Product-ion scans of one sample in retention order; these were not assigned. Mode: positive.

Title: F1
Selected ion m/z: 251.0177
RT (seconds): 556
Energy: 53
peak 65.0112 471
peak 92.0016 1000
peak 193.0669 513
peak 219.8460 510

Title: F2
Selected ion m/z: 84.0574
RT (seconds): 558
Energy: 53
peak 50.1934 367
peak 73.1856 483
peak 77.4687 410
peak 84.0559 1000

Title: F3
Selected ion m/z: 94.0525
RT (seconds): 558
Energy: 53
peak 52.0186 1000
peak 66.0339 556
peak 67.0419 705
peak 71.0729 460
peak 73.0220 507
peak 92.0036 843
peak 94.0524 542

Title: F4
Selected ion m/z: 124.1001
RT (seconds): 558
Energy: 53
peak 77.0913 1000

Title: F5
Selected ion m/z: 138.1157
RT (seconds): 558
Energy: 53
peak 57.0524 89
peak 60.0439 46
peak 61.0020 117
peak 63.0176 792
peak 75.0130 134
peak 76.9966 43
peak 81.9170 40
peak 89.0243 103
peak 89.0419 116
peak 91.0399 1000
peak 91.1070 191
peak 91.1123 48
peak 108.0103 46
peak 109.0508 66

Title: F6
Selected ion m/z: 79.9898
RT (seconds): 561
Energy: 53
peak 66.2187 1000

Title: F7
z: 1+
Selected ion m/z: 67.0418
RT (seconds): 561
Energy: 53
peak 51.9485 481
peak 67.0417 1000

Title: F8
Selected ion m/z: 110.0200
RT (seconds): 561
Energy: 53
peak 65.0577 443
peak 67.8805 412
peak 69.0449 1000
peak 92.0010 586

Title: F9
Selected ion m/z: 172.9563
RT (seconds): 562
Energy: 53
peak 54.3268 509
peak 54.9792 623
peak 57.2950 642
peak 71.4930 611
peak 81.4257 634
peak 86.4530 672
peak 92.0001 1000

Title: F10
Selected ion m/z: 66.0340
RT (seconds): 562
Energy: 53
peak 57.1933 29
peak 66.0340 1000

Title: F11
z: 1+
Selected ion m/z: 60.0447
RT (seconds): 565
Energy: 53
peak 51.1012 27
peak 57.6896 36
peak 60.0447 1000

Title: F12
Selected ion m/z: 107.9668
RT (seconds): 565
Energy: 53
peak 61.0802 550
peak 67.0420 503
peak 83.8832 556
peak 92.0016 1000

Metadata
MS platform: Thermo Q Exactive Orbitrap
Run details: run type: blank
Dataset: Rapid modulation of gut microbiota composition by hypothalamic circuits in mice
